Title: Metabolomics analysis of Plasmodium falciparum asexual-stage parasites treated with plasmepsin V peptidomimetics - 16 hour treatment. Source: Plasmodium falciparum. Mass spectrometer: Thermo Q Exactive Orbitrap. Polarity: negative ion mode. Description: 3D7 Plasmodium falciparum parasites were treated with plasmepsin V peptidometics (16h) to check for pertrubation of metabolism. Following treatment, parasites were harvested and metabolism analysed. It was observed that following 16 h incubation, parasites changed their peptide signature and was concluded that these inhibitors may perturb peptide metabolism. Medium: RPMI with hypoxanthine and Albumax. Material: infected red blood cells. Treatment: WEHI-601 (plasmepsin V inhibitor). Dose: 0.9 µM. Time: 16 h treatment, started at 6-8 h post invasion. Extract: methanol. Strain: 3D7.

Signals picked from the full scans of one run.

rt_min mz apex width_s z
4.65 152.535 2.5e5 6 -
4.65 256.082 2.4e5 5 -
4.65 185.082 2.1e5 4 -
4.65 257.176 2.1e5 3 -
4.65 157.087 2.0e5 4 -
4.65 227.129 1.8e5 4 -
4.65 272.113 1.8e5 6 -
4.65 639.345 1.7e5 6 -
4.65 557.293 1.7e5 5 -
4.65 260.054 1.5e5 4 -
4.65 171.066 1.5e5 5 -
4.65 170.082 1.4e5 8 -
4.65 286.141 1.4e5 4 -
4.65 143.071 1.3e5 5 -
4.65 377.135 1.2e5 3 -
4.65 198.077 1.1e5 4 -
4.65 157.051 1.0e5 6 -
4.65 419.147 6.3e4 5 -
4.65 334.918 6.1e4 17 -
4.65 186.114 6.0e4 11 -
4.66 152.072 3.6e5 7 -
4.66 714.510 2.2e5 17 -
4.66 188.907 1.5e5 6 -
4.66 100.973 9.5e4 5 -
4.68 224.166 1.9e5 10 -
4.68 473.860 1.2e5 6 -
4.68 261.136 9.9e4 5 -
4.69 206.047 1.1e5 21 -
4.69 652.789 8.9e4 6 -
4.69 257.151 7.3e4 6 -
4.71 188.911 1.9e5 13 -
4.71 228.894 1.7e5 13 -
4.71 188.972 1.6e5 5 -
4.71 122.954 1.4e5 5 -
4.71 122.985 1.3e5 7 -
4.71 228.976 1.2e5 6 -
4.71 695.511 1.2e5 7 -
4.71 143.035 1.1e5 6 -
4.71 508.837 1.0e5 7 -
4.71 100.975 1.0e5 5 -
4.71 663.806 9.4e4 7 -
4.71 290.029 7.9e4 17 -
4.72 294.938 1.1e5 40 -
4.75 190.054 1.6e5 16 -
4.75 122.977 1.5e5 18 -
4.77 507.836 1.8e5 63 -
4.77 764.520 1.1e5 8 -
4.77 163.964 9.4e4 6 -
4.79 188.954 2.0e5 123 -
4.80 188.957 2.7e5 123 -
4.80 269.928 9.7e4 7 -
4.80 715.513 9.5e4 11 -
4.82 296.908 3.4e5 91 -
4.82 122.958 1.5e5 16 -
4.82 294.869 1.1e5 7 -
4.83 102.990 1.6e5 32 -
4.85 100.999 5.7e4 7 -
4.86 124.972 2.2e5 18 -
4.86 359.125 1.7e5 12 -
4.86 100.996 1.1e5 17 -
4.86 179.059 9.8e4 8 -
4.86 547.828 8.1e4 5 -
4.86 741.529 7.7e4 6 -
4.88 442.864 1.3e5 23 -
4.88 379.889 1.1e5 16 -
4.89 207.954 3.3e5 127 -
4.89 590.815 2.8e5 177 -
4.89 621.816 1.4e5 10 -
4.89 188.906 1.3e5 10 -
4.89 228.888 1.1e5 13 -
4.89 610.826 9.9e4 19 -
4.89 377.983 9.2e4 21 -
4.89 206.930 8.7e4 12 -
4.89 614.802 8.4e4 8 -
4.91 208.954 2.2e5 81 -
4.91 167.961 2.1e5 95 -
4.91 168.962 1.3e5 21 -
4.91 100.979 9.2e4 11 -
4.93 402.872 2.7e5 115 -
4.93 495.841 6.6e4 10 -
4.94 164.964 9.1e4 8 -
4.94 294.959 8.3e4 8 -
4.97 188.916 1.9e5 8 -
4.97 789.406 9.7e4 7 -
4.97 613.300 7.6e4 6 -
4.99 186.972 1.7e5 25 -
5.00 188.922 2.5e5 116 -
5.00 613.391 1.4e5 23 1
5.02 633.297 9.0e4 7 -
5.04 188.925 2.0e5 63 -
5.04 123.902 1.6e5 46 -
5.05 228.913 1.3e5 15 -
5.05 125.900 1.3e5 22 -
5.05 273.925 1.2e5 14 -
5.05 866.719 8.8e4 8 -
5.05 652.788 8.4e4 12 -
5.07 336.899 3.4e5 166 -
5.08 473.860 1.6e5 9 -
5.08 795.563 8.6e4 7 -
5.10 441.864 2.0e5 118 -
5.10 354.053 1.3e5 38 -
5.10 146.980 1.2e5 31 -
5.10 485.854 9.6e4 11 -
5.11 758.776 8.5e4 7 -
5.13 295.406 1.8e5 17 -
5.13 314.919 1.5e5 69 -
5.13 1003.669 1.1e5 5 -
5.13 221.082 8.6e4 6 -
5.15 727.780 1.1e5 9 -
5.15 164.964 1.1e5 4 -
5.15 694.808 8.3e4 11 -
5.15 547.828 7.2e4 12 -
5.16 116.929 2.4e5 172 -
5.16 169.098 2.0e5 54 -
5.16 833.744 1.0e5 7 -
5.16 515.851 1.0e5 6 -
5.16 206.930 9.2e4 17 -
5.16 730.787 6.4e4 6 -
5.18 473.860 1.5e5 12 -
5.18 495.841 1.3e5 7 -
5.18 325.904 1.2e5 8 -
5.18 716.790 9.3e4 11 -
5.18 420.878 8.9e4 8 -
5.18 334.918 6.0e4 10 -
5.19 666.782 8.4e4 12 -
5.19 100.002 7.7e4 14 -
5.21 303.909 1.7e5 13 -
5.21 732.094 1.3e5 14 -
5.23 123.971 2.3e5 110 -
5.23 674.799 1.2e5 9 -
5.23 334.855 8.5e4 9 -
5.23 791.595 8.1e4 9 -
5.23 91.639 7.8e4 24 -
5.23 557.842 7.7e4 11 -
5.24 185.971 2.5e5 87 -
5.24 101.989 1.7e5 90 -
5.24 294.869 1.1e5 16 -
5.24 739.260 7.9e4 13 2
5.26 188.911 2.0e5 21 -
5.26 228.894 1.7e5 15 -
5.26 122.952 1.4e5 6 -
5.26 188.973 1.3e5 22 -
5.26 764.519 6.0e4 12 -
5.27 188.968 2.9e5 6 -
5.27 122.984 1.8e5 6 -
5.27 188.906 1.5e5 12 -
5.27 100.998 1.3e5 5 -
5.27 100.979 1.1e5 19 -
5.27 100.972 9.9e4 5 -
5.27 184.951 6.5e4 5 -
5.29 795.562 8.0e4 26 -
5.30 508.837 1.1e5 21 -
5.30 719.264 7.9e4 10 -
5.30 1142.618 7.6e4 12 -
5.32 621.817 1.5e5 7 -
5.32 121.030 1.5e5 31 -
5.32 767.417 1.2e5 6 -
5.32 144.046 9.6e4 11 -
5.34 141.982 1.1e5 6 -
5.35 886.729 9.2e4 10 -
5.37 779.583 7.3e4 4 -
5.38 758.779 8.1e4 8 -
5.40 732.095 1.3e5 15 -
5.40 122.976 1.0e5 14 -
5.42 144.045 9.9e4 5 -
5.42 791.593 8.6e4 11 -
5.42 845.645 8.0e4 9 -
5.42 835.533 7.9e4 22 -
5.42 772.248 6.2e4 18 -
5.43 764.570 1.0e5 10 -
5.43 334.855 7.1e4 8 -
5.43 864.732 6.9e4 10 -
5.45 788.547 1.3e5 8 -
5.45 811.535 1.1e5 19 -
5.45 142.982 9.0e4 11 -
5.46 495.842 1.0e5 12 -
5.46 228.970 9.8e4 11 -
5.46 836.547 7.8e4 9 -
5.48 610.826 1.2e5 16 -
5.48 736.799 9.5e4 11 -
5.48 560.316 8.2e4 11 -
5.50 145.979 1.9e5 79 -
5.50 122.977 1.2e5 19 -
5.50 931.696 1.1e5 21 -
5.51 96.970 6.1e4 6 -
5.53 580.315 1.1e5 10 -
5.53 228.901 9.7e4 26 -
5.53 813.738 9.1e4 32 -
5.53 739.264 8.3e4 4 -
5.53 119.050 6.5e4 12 -
5.54 789.406 1.6e5 13 -
5.54 871.658 9.6e4 10 1
5.54 630.834 6.6e4 12 -
5.56 313.918 2.3e5 107 -
5.56 749.765 1.0e5 7 -
5.57 473.859 1.6e5 5 -
5.57 866.720 9.7e4 11 -
5.57 683.775 8.3e4 5 -
5.57 122.984 7.9e4 6 -
5.59 188.906 1.4e5 17 -
